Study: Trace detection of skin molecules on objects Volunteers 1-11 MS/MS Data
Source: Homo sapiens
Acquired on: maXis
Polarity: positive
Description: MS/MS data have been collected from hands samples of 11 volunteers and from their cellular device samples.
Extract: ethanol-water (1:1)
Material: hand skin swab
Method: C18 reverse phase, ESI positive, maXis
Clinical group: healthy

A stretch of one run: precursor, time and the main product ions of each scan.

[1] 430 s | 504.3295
**m (10-50%)** 502.3095 502.1074 501.3459 496.3616 463.1969 434.2030 394.3336 291.1276 278.2457 275.0930 274.1438 273.1832 261.1845 188.1020 133.0856 123.1243 108.9356
**s (above 50% of base peak)** 504.3273

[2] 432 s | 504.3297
**m (10-50%)** 502.2768 493.3309 483.7871 423.2450 394.3247 331.6599 331.1964 322.2237 303.1814 274.1174 273.1822 272.1453 259.1570 231.1301 188.1009 163.1002 144.0783
**s (above 50% of base peak)** 504.3290

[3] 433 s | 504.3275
**m (10-50%)** 502.3284 501.3469 487.8117 465.3327 460.8033 394.3195 375.1028 367.1934 363.9052 265.1694 255.2309 250.1806 233.1029 175.1094 162.1138 144.0785 89.0667
**s (above 50% of base peak)** 504.3301

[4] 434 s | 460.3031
**w (below 10%)** 458.3659 454.2185 334.1535 285.1828 259.1191 213.1237 187.1423 179.0717 159.1270 132.9850
**m (10-50%)** 458.3224 457.3988 392.7319 287.1544 223.0803 217.0996 201.1317
**s (above 50% of base peak)** 460.3009

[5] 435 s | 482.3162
**m (10-50%)** 479.3102 479.2579 472.3383 463.3732 444.2575 439.3080 437.2245 422.3584 239.0928 232.1295 193.1317 178.1201 177.1288 162.9431 151.0752 121.1069 89.0579
**s (above 50% of base peak)** 482.3152

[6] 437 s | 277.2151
**w (below 10%)** 269.2003
**m (10-50%)** 256.0605 237.9465 185.1367 167.1046 166.0909 149.0284 137.1358
**s (above 50% of base peak)** 277.2166

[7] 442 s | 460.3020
**m (10-50%)** 458.3397 457.3749 457.3150 403.3216 383.3184 383.2969 283.2679 277.1024 263.1297 209.0924 207.1442 207.0411 203.0928 185.0882 166.0882 150.1036 85.1025
**s (above 50% of base peak)** 460.3011

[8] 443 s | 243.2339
**s (above 50% of base peak)** 227.2042 218.9553 205.1908 200.0103 185.1530 181.1480 163.1434 148.0323 136.1200 135.1171 123.1155 117.0892 103.0796 89.0572 85.1006

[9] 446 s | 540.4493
**m (10-50%)** 540.4464 537.3292 529.3356 518.9858 412.7663 331.1529 328.2278 327.2124 299.1958 263.1972 263.1230 248.0438 195.1348 185.0798 139.1109 139.0359 125.1273
**s (above 50% of base peak)** 523.4128

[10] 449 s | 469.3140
**w (below 10%)** 467.4223 455.3369 452.4091 449.2630 446.7751 391.2385 381.7102 337.1916 311.1985 282.2809 263.2325 213.1116 107.9682 95.0850 83.0816 80.9347
**m (10-50%)** 467.2886
**s (above 50% of base peak)** 469.3110

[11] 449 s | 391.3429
**m (10-50%)** 385.3364 350.7802 307.1384 257.0352 246.7235 241.2590 194.0748 189.1688 149.0235 140.8687 134.0878 133.1108 120.0735 111.1155 83.0842
**s (above 50% of base peak)** 391.3411 195.1250 89.0583

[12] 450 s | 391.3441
**m (10-50%)** 389.1799 357.2278 346.2617 343.2188 325.2079 301.2243 301.0138 285.2795 259.0352 209.0461 195.1431 195.1213 135.0589 133.0836 127.1488 117.0913 90.9667
**s (above 50% of base peak)** 391.3453

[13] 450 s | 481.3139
**m (10-50%)** 479.7881 479.4919 479.3933 479.2829 391.3487 349.2622 339.2217 330.3209 330.1619 283.1748 270.1605 259.1409 213.0652 177.1139 169.0436 133.0797 81.9290
**s (above 50% of base peak)** 481.3143

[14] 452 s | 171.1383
**w (below 10%)** 134.1039
**s (above 50% of base peak)** 171.1403

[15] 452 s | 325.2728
**w (below 10%)** 322.7196 317.2054 312.0970 308.2755 307.2148 307.1869 304.6961 292.6936 282.2739 251.9996 251.7597 245.2261 221.1883 207.1294 201.1563
**s (above 50% of base peak)** 325.2702

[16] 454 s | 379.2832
**m (10-50%)** 377.3476 311.1846 301.3038 268.7697 207.0667 185.0122 151.8483 107.9704
**s (above 50% of base peak)** 379.2850 372.3495 350.3373 345.2669 337.2028 335.2335 326.8312 284.8934 247.1894 205.1907

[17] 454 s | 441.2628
**m (10-50%)** 420.3203 321.2248 318.2730 185.1367
**s (above 50% of base peak)** 439.3321 438.3321 425.3794 317.2130 311.2516 279.1786 253.2043 230.9306 225.1193 195.1820 187.0957 145.0947 121.1066 95.0462

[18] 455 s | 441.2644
**m (10-50%)** 439.3211 423.2172 421.3559 395.2467 357.1536 340.6894 339.2226 329.2563 312.2747 311.2625 187.0961 183.0458 177.1659 175.1465 170.1552 113.0615 97.1051
**s (above 50% of base peak)** 441.2658

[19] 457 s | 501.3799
**m (10-50%)** 499.3642 495.7821 485.2020 481.2628 372.9453 356.9806 348.6871 325.2743 286.1038 283.2649 267.1327 256.2043 237.1623 227.0606 158.9590 143.0729 89.0649
**s (above 50% of base peak)** 501.3783

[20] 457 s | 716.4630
**m (10-50%)** 713.3979 705.5100 689.5941 669.4682 652.7804 651.4310 650.4373 612.3101 488.1417 476.9356 425.2879 326.2604 317.8870 276.0807 250.1820 115.1093
**s (above 50% of base peak)** 716.4617 713.9841

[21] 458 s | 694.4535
**m (10-50%)** 692.8464 692.4052 692.0091 689.1084 684.9431 650.9132 581.2513 466.2289 406.3254 365.1307 313.2164 289.1665 283.1410 177.1128
**s (above 50% of base peak)** 694.4456 692.5016 691.9697 691.4933

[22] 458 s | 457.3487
**m (10-50%)** 455.3304 454.3286 411.3056 362.9842 355.2878 347.2484 325.2696 315.1588 311.2624 283.2112 257.9294 248.1257 215.1202 204.1781 165.0903 123.1156 92.0590
**s (above 50% of base peak)** 457.3533

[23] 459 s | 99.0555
**m (10-50%)** 93.3881
**s (above 50% of base peak)** 99.0548

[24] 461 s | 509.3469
**m (10-50%)** 507.2494 485.3056 448.2895 423.2894 335.2477 298.3074 267.1448 263.1227 253.1154 239.2366 229.1505 207.1008 197.0703 197.0228 149.0938 136.1105 95.0888
**s (above 50% of base peak)** 509.3485

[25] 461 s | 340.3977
**w (below 10%)** 281.7396
**m (10-50%)** 331.2141 313.2084 299.1599 297.9434
**s (above 50% of base peak)** 338.3409 294.7354 294.2268 265.2498 259.0382 247.0640 213.0447 177.1679 150.1496 143.0820 111.1113 83.0870

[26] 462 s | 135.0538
**m (10-50%)** 123.9642 108.0634
**s (above 50% of base peak)** 135.0521

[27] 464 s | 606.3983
**w (below 10%)** 603.9268 579.6021 563.3610 483.2798 365.1808 276.1496 204.7807 199.1336 167.0713 166.0830 91.0749 86.0979
**m (10-50%)** 604.4445 603.4496 351.2426 232.1290 102.0684
**s (above 50% of base peak)** 606.3943

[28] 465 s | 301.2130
**w (below 10%)** 299.1781 276.2587 275.2712 257.2437 233.0542 216.1040 196.1837 126.1350 110.1033 100.1187 89.0779 86.1045
**m (10-50%)** 280.2098 259.2563 258.2525 241.2394 240.2381
**s (above 50% of base peak)** 301.2114

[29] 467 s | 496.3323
**w (below 10%)** 493.8307 493.3541 460.7905 387.2693 381.3379 360.3174 321.3143 191.1824 177.1048 109.1018
**m (10-50%)** 494.3074 485.3506 381.2762 311.1849 290.1445 226.9451 133.0818
**s (above 50% of base peak)** 496.3308

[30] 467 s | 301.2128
**w (below 10%)** 298.9130 298.3184 283.1809 260.0513 162.2075
**m (10-50%)** 298.2016 276.2556 259.2452 258.2528 240.2481 194.1611 160.1949 137.1313 133.0789 111.0780
**s (above 50% of base peak)** 301.2115

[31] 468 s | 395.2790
**m (10-50%)** 376.3247 372.2077 354.2272 353.2772 350.3338 349.1956 331.1748 314.2129 276.0968 275.1788 256.1021 213.0450 212.1635 201.0185 189.0049 155.0091 143.0679
**s (above 50% of base peak)** 395.2764

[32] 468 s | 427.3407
**w (below 10%)** 425.2892 411.3091 324.3245 281.1995 274.2591 271.8960 258.8338 216.1245 95.0851
**m (10-50%)** 425.7776 411.3684 405.7736 336.3259 257.2970 257.2364 158.9690 120.0845
**s (above 50% of base peak)** 427.3398

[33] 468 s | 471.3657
**w (below 10%)** 415.3161 397.8758 354.1973 199.1674
**m (10-50%)** 469.3646 469.3380 429.2401 406.3282 364.3947 351.6976 351.2017 191.9006 179.0661 177.1179 165.0594 113.1099 102.0644
**s (above 50% of base peak)** 471.3607

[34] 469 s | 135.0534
**m (10-50%)** 123.9666 115.9664
**s (above 50% of base peak)** 135.0533

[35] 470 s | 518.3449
**w (below 10%)** 477.5390 441.3427 309.1253 283.2612 265.1467
**m (10-50%)** 516.4009 516.3278 515.8330 515.3876 477.2783 474.8084 441.3690 334.1822 232.1049 209.0759 189.1144 169.1860
**s (above 50% of base peak)** 518.3430

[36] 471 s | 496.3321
**w (below 10%)** 494.5603 494.3756 493.3155 450.9475 395.3083 373.2294 348.1746 293.2970 203.1817 187.1150 175.1147 139.0689 117.0880
**m (10-50%)** 494.7726 373.7195 365.7250 188.1066
**s (above 50% of base peak)** 496.3260

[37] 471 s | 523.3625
**w (below 10%)** 520.4556 509.3611 487.0171 483.3022 427.7789 378.2024 345.2526 313.2820 307.1913 267.1097 265.1036 257.3068 213.1120 211.0929 209.0781 209.0579
**m (10-50%)** 521.3397
**s (above 50% of base peak)** 523.3618

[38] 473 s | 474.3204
**m (10-50%)** 471.3734 458.4243 439.3869 415.2679 407.3450 351.1980 333.1180 331.2222 319.7655 221.1712 201.1541 195.0990 163.1563 144.0714 120.0934 89.0573
**s (above 50% of base peak)** 472.3625 406.3282

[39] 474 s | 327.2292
**m (10-50%)** 325.2047 295.7646 284.2663 265.2600 265.1402 125.8694
**s (above 50% of base peak)** 311.1919 284.2978 281.8971 266.2586 217.0437 200.1623 191.0970 114.0999 111.0780 81.0673

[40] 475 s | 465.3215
**m (10-50%)** 463.3076 462.2209 456.3390 449.3893 449.3598 435.3637 408.3170 407.3271 311.2580 277.0854 243.1532 239.2367 211.1909 166.0879 153.0564 123.1153 97.1008
**s (above 50% of base peak)** 465.3160

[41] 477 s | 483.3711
**m (10-50%)** 481.4532 480.5241 476.3254 408.3329 389.1481 326.1696 245.3009 228.1370 227.1378 221.1292 189.1058 172.1085 165.1536 125.0960 109.1078 90.9843
**s (above 50% of base peak)** 483.3664 481.3560

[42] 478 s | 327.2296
**m (10-50%)** 325.2512 321.2498 284.2997 266.2656 265.2567 229.2081 121.1023
**s (above 50% of base peak)** 327.2280

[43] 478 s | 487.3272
**m (10-50%)** 485.2888 471.3827 463.2740 406.3185 377.3052 353.2433 341.2984 339.2951 327.2270 322.2345 283.1506 273.0220 154.1362 137.1289 96.0904 80.0533
**s (above 50% of base peak)** 487.3228 485.3453

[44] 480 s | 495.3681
**s (above 50% of base peak)** 493.3544 480.4558 480.3686 458.1689 382.2630 373.2064 372.3232 362.9244 358.3068 295.1154 279.1857 250.2134 226.9530 217.1464 166.1319 141.0603 123.1002 116.0501

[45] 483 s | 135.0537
**m (10-50%)** 102.7043
**s (above 50% of base peak)** 135.0530

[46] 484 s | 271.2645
**m (10-50%)** 97.1009
**s (above 50% of base peak)** 235.2057 233.2546 177.1628 158.9587 103.0775

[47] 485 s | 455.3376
**m (10-50%)** 453.3304 452.7604 444.2522 383.3012 381.2558 328.0908 327.2843 274.1765 258.1078 247.1799 175.1434 170.1106 158.9736 137.1358 115.1090 89.0459 80.9490
**s (above 50% of base peak)** 455.3344

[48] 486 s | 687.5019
**w (below 10%)** 685.4226 684.9678 684.7232 656.7145 608.1572 513.3151 417.2352 406.3375 361.3168 350.3298 331.1674 304.1552 301.1553 159.1217 158.9637 145.1091 117.0978
**s (above 50% of base peak)** 687.5007

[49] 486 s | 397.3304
**w (below 10%)** 395.3694 376.1856 350.3931 330.2451 329.2375 329.1653 327.2232 255.1734 249.1915 223.0471 173.1461 171.0770 140.0343 133.0948 128.9493 107.9621
**m (10-50%)** 321.1891
**s (above 50% of base peak)** 397.3292

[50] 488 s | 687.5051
**w (below 10%)** 684.3850 665.1050 659.9703 646.9297 646.2470 619.3865 617.4279 594.2203 378.1864 321.1749 311.1811 305.1654 259.0161 201.8031 158.9682
**m (10-50%)** 685.4260 350.3503
**s (above 50% of base peak)** 687.5007

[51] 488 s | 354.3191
**s (above 50% of base peak)** 338.3454 332.3235 332.3042 331.3500 331.3041 315.1017 288.9597 278.1560 267.2524 243.2155 226.9563 169.1859 161.0442 160.1293 155.1180 117.0698 113.0787 101.0442

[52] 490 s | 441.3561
**w (below 10%)** 425.3516 384.3425 374.3255 333.3106 315.1695 298.2603 284.7732 277.1425 261.2107 190.1856 172.0595 167.1487 165.0520 131.0836 127.0796 98.0914
**m (10-50%)** 439.3233
**s (above 50% of base peak)** 441.3544

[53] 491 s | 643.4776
**w (below 10%)** 641.5057 641.4642 641.3585 443.1724 283.2716 253.0403 181.1242 163.1463 139.9641 117.0873 99.0768 97.0659
**m (10-50%)** 573.4190 553.3473 447.3188 273.1934 197.1268
**s (above 50% of base peak)** 643.4764

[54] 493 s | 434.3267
**w (below 10%)** 419.3687 409.2829 397.2376 396.2868 375.3995 182.8868
**m (10-50%)** 432.3462 397.3089 388.3591 388.3206 350.2148 350.1106 348.3192 347.1991 156.9940 139.0431 135.1241
**s (above 50% of base peak)** 434.3286

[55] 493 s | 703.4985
**w (below 10%)** 700.6418 689.5046 531.3745 455.4353 419.2857 317.1779 292.9632 252.1549 244.1627 228.1406 183.1774
**m (10-50%)** 701.4374 700.4803 694.6951 679.1148 233.0711 90.9782
**s (above 50% of base peak)** 703.4981

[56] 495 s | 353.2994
**m (10-50%)** 351.3483 351.2724 338.3433 332.3018 331.3038 322.3201 314.2903 313.3038 289.2574 245.2265 216.1946 159.1995 141.0931 130.0742 111.1177 99.0608 95.0841
**s (above 50% of base peak)** 353.3032

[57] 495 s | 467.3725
**m (10-50%)** 465.4811 465.3689 465.2881 464.3689 451.3578 446.3509 424.3300 423.3410 417.2678 397.3443 318.9653 297.2130 270.2358 200.9987 187.1474 159.1142 111.0821
**s (above 50% of base peak)** 467.3662

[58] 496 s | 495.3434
**m (10-50%)** 493.2234 477.4648 421.2955 417.3369 368.8730 314.3080 313.2803 278.2987 275.2546 244.1656 226.9516 226.1829 181.0810 158.9662 139.0453 93.0673
**s (above 50% of base peak)** 495.3399 493.3459

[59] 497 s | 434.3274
**m (10-50%)** 419.4116 418.3533 359.3324 341.2359 329.2375 317.1776 311.9254 303.2576 292.9527 278.2456 227.9512 172.9970
**s (above 50% of base peak)** 434.3244 432.3665 388.3400 388.3074 245.1704 210.1922

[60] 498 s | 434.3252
**w (below 10%)** 323.9758
**m (10-50%)** 432.3570 431.2990 419.3265 417.3820 410.3016 409.2870 391.2195 388.3129 365.2610 323.7718 323.2567 321.8636 318.6886 198.1163 149.0310 137.1266
**s (above 50% of base peak)** 434.3237

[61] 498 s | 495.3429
**m (10-50%)** 493.3526 492.3688 492.2762 446.4018 424.3058 408.8445 387.0216 358.3118 341.2068 330.2563 237.1118 178.1014 165.1617 139.0337 106.0735 95.0813 89.0610
**s (above 50% of base peak)** 495.3397

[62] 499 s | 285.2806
**m (10-50%)** 270.2393 269.1288 268.2649 268.1737 237.9346 229.2143 220.9583 167.1408 159.1344 149.1306 135.0802 131.1062 113.1333 103.0757 95.0832 85.1135 85.1016
**s (above 50% of base peak)** 285.2822

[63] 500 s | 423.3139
**m (10-50%)** 421.3246 421.3100 406.3467 375.3646 359.2156 359.0837 313.2784 311.9571 217.0787 181.0516 165.1258 158.9913 154.0251 146.9743 134.1110 111.0402 105.0721
**s (above 50% of base peak)** 423.3087

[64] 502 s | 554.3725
**w (below 10%)** 552.6638 552.5282 552.3552 551.9159 551.4423 537.8307 417.7314 415.7866 333.1904 331.1894 270.2785 186.1147 159.1143 135.0547 133.0845
**m (10-50%)** 552.3913 551.3997
**s (above 50% of base peak)** 554.3699

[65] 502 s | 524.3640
**w (below 10%)** 522.4120 522.3674 521.3161 513.3517 509.3714 457.2325 436.2323 369.2592 367.2097 295.1391 267.1584 251.1516 242.1159 195.1239 184.9204 109.0582
**m (10-50%)** 233.1485
**s (above 50% of base peak)** 524.3590

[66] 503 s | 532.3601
**w (below 10%)** 530.3527 407.2975 378.2215 374.2788 347.2805 341.3169 314.2411 259.9197 144.0784 133.0857
**m (10-50%)** 529.3406 521.8628 496.3485 465.3012 406.3268 396.2233 210.1145
**s (above 50% of base peak)** 532.3557

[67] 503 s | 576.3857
**w (below 10%)** 569.3012 566.8931 493.3267 449.3226 433.2920 341.3426 226.9464 194.1222 160.1018 133.0857
**m (10-50%)** 574.3876 573.9994 573.9089 573.3781 507.3643 436.2197 256.8825
**s (above 50% of base peak)** 576.3830

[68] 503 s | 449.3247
**w (below 10%)** 409.7336 389.3216 377.2629 258.1017
**m (10-50%)** 447.3391 434.3566 433.3458 421.2263 411.3657 409.3190 406.3348 405.3171 378.3956 349.2179 259.0227 242.9242 226.9524
**s (above 50% of base peak)** 449.3268

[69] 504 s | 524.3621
**w (below 10%)** 521.3472 513.8874 505.3210 488.3251 486.2879 463.3507 444.2899 437.3373 395.2140 384.9774 369.3619 241.1386 163.0671 115.1048 112.0842
**m (10-50%)** 449.3854 203.1813
**s (above 50% of base peak)** 524.3602

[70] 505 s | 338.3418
**m (10-50%)** 336.3230 323.3169 322.3092 321.3102 309.3103 282.2742 268.2775 226.2307 208.9512 177.1574 169.0643 143.1178 137.1358 122.1001 111.1177 109.1017
**s (above 50% of base peak)** 338.3374

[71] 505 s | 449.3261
**m (10-50%)** 447.3462 447.2335 447.2040 409.4393 401.3503 393.3421 391.2976 380.1537 379.1848 359.2531 339.2839 323.3956 243.1906 226.9492 191.1738 188.1035 125.9875
**s (above 50% of base peak)** 449.3235

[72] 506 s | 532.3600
**w (below 10%)** 529.8808 463.3127 421.2304 358.7711 244.8655 229.1450 227.1332 149.1281 119.0885
**m (10-50%)** 530.3891 529.3918 463.9251 407.2695 341.3022 329.2399 227.9573 133.0857
**s (above 50% of base peak)** 532.3565

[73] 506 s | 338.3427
**m (10-50%)** 325.1581 287.1237 270.9754 265.2503 264.0823 256.2693 184.1342 128.1106 121.1024 100.0770 97.0951 95.0871
**s (above 50% of base peak)** 321.3164 282.2813 135.0039 109.1018 106.0714 96.0885

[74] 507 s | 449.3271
**m (10-50%)** 447.3363 447.2467 446.3932 434.3401 429.3639 404.3087 376.3133 370.8201 339.3063 339.2807 311.9256 299.2672 280.2333 269.8666 210.1751 204.0500 197.1433
**s (above 50% of base peak)** 449.3243
